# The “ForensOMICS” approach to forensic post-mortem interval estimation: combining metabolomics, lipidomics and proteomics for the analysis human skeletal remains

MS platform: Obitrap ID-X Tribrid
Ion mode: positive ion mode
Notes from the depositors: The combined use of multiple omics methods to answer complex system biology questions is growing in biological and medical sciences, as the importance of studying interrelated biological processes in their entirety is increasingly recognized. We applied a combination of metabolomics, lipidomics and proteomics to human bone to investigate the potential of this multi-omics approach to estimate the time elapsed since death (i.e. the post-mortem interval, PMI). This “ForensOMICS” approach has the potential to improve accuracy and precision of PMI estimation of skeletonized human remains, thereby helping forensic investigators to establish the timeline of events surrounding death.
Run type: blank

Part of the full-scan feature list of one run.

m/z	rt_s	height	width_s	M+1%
820.599	92	5.1e5	6	-
841.523	92	5.0e5	1	63
539.384	92	5.0e5	2	-
508.326	92	4.9e5	5	119
651.455	92	4.8e5	1	-
510.400	92	4.7e5	1	-
478.975	92	4.6e5	3	61
621.770	92	4.4e5	4	-
819.511	92	4.3e5	3	131
1008.740	92	4.3e5	5	-
638.973	92	4.2e5	3	-
492.364	92	4.2e5	1	-
612.427	92	4.0e5	1	-
620.437	92	3.9e5	1	-
523.336	92	3.9e5	3	89
876.661	92	3.8e5	5	-
593.089	92	3.8e5	4	-
563.738	92	3.7e5	3	-
625.729	92	3.6e5	1	62
554.426	92	3.5e5	5	-
493.985	92	3.5e5	5	-
538.345	92	3.4e5	1	-
453.399	92	3.3e5	1	-
713.010	92	3.2e5	4	-
885.550	92	3.2e5	3	-
924.140	92	3.2e5	5	-
524.452	92	3.1e5	1	-
866.599	92	3.1e5	1	-
549.063	92	3.1e5	2	-
651.485	92	3.0e5	1	-
705.513	92	2.8e5	1	-
372.260	92	2.7e5	1	-
464.635	92	2.7e5	1	-
640.404	92	2.7e5	1	116
612.468	92	2.7e5	1	-
582.371	92	2.7e5	3	-
804.605	92	2.7e5	1	-
597.047	92	2.6e5	1	-
409.372	92	2.6e5	2	-
965.718	92	2.5e5	3	-
453.362	92	2.5e5	3	-
553.021	92	2.3e5	3	-
967.664	92	2.3e5	5	-
827.589	92	2.3e5	3	-
754.475	92	2.2e5	2	-
783.562	92	2.2e5	5	67
539.719	92	2.1e5	2	-
683.501	92	2.0e5	2	-
655.414	92	1.9e5	1	-
555.466	92	1.8e5	4	-
761.582	92	1.8e5	4	-
680.807	92	1.7e5	3	-
771.553	92	1.7e5	4	-
644.409	93	1.8e5	3	-
599.380	93	4.5e5	6	66
658.474	93	3.7e5	3	-
666.423	93	1.9e5	3	-
464.300	94	2.4e5	4	-
621.895	94	3.9e5	5	-
555.354	94	3.3e5	6	-
713.067	95	1.7e5	4	-
577.367	95	4.5e5	5	63
533.341	95	3.2e5	5	-
576.535	95	3.2e5	1	-
489.315	95	3.1e5	2	40
555.855	95	2.1e5	2	-
761.546	95	2.0e5	3	-
445.289	95	1.9e5	4	-
467.803	95	1.8e5	2	-
511.328	96	2.4e5	5	-
388.182	97	4.2e5	2	-
696.438	97	3.7e5	2	32
467.302	97	2.4e5	3	-
511.829	97	1.9e5	5	-
865.596	97	2.4e5	1	-
505.318	97	1.8e5	4	-
652.412	97	3.9e5	4	40
740.464	97	2.5e5	5	-
609.389	97	1.8e5	4	-
402.234	98	2.7e5	3	-
608.385	99	5.1e5	4	-
389.258	99	2.6e5	3	-
358.208	99	1.9e5	3	-
1213.879	99	1.8e5	2	-
483.304	99	1.8e5	4	-
372.260	99	3.6e5	2	-
416.286	99	2.1e5	2	-
460.313	99	2.0e5	3	-
371.229	99	3.1e5	3	-
619.440	99	5.5e5	1	-
443.336	99	5.4e5	2	35
481.263	99	5.3e5	1	-
663.465	99	4.4e5	1	-
561.398	99	4.2e5	1	-
473.346	99	3.8e5	2	35
707.492	99	3.7e5	2	43
517.372	99	3.2e5	2	-
429.319	99	3.1e5	2	-
399.309	99	3.1e5	2	-
525.289	99	3.1e5	2	-
